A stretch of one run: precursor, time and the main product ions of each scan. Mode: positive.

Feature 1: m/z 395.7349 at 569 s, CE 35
378.2672[100%]|395.7363[16%]|379.2699[11%]|57.0703[8%]|304.1948[4%]|
302.1879[4%]|377.2654[4%]|303.1913[3%]|58.0737[3%]|275.1768[2%]|
295.1923[2%]

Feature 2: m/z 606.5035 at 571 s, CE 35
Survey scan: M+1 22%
230.2487[100%]|231.2520[50%]|324.8401[6%]|112.9214[6%]|163.1512[6%]|
88.9859[6%]|183.9172[5%]

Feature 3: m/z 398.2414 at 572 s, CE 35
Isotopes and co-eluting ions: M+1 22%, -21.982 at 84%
398.2432[100%]

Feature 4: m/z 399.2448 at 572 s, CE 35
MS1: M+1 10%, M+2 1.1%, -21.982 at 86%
399.2464[100%]|398.2431[24%]

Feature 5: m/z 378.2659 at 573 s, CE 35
378.2676[100%]|154.9420[37%]|136.9314[31%]|210.9685[25%]|172.9529[13%]|
57.0702[12%]|228.9791[12%]|171.9796[10%]|197.9837[9%]|192.9578[9%]|
223.9811[8%]|213.7977[8%]

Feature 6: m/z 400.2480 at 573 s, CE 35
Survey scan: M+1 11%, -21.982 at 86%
400.2490[100%]|340.8537[7%]|323.3630[5%]|176.7906[5%]|168.9389[5%]|
195.9331[4%]|73.9172[4%]|173.9122[4%]

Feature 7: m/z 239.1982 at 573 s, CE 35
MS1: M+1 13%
239.1989[100%]|165.0552[19%]|165.1287[18%]|81.0702[18%]|123.0446[16%]|
137.0602[16%]|95.0858[12%]|119.0860[12%]|109.0651[11%]|57.0702[10%]|
109.1017[9%]|100.0908[9%]|133.1017[8%]

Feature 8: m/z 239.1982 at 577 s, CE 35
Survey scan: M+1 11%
239.1991[100%]|225.0616[8%]|105.0702[8%]|54.0651[8%]|99.9503[7%]|
95.0859[7%]|198.1749[6%]

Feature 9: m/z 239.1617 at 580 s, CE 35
239.1625[100%]|179.1067[27%]|81.0703[25%]|57.0702[21%]|67.0545[16%]|
123.1176[16%]|91.9813[14%]|90.0619[14%]|175.9450[13%]

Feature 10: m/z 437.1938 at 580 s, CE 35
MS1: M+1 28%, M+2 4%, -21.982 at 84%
437.1956[100%]|303.1217[1%]

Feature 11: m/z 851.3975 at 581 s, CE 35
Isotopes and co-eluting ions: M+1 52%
437.1955[100%]

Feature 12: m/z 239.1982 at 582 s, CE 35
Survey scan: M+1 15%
239.1992[100%]|119.0860[16%]|93.0704[13%]|193.9039[9%]|81.0702[9%]|
133.1017[8%]|111.0170[8%]|98.0810[7%]|75.0056[7%]

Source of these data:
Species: Vibrio cholerae
Acquired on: Thermo Fusion Orbitrap
Study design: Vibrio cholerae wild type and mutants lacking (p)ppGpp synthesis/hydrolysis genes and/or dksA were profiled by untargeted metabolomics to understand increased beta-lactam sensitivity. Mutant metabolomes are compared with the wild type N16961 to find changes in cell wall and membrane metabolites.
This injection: material: bacterial cells; strain: N16961 background; method: rp pos
Title: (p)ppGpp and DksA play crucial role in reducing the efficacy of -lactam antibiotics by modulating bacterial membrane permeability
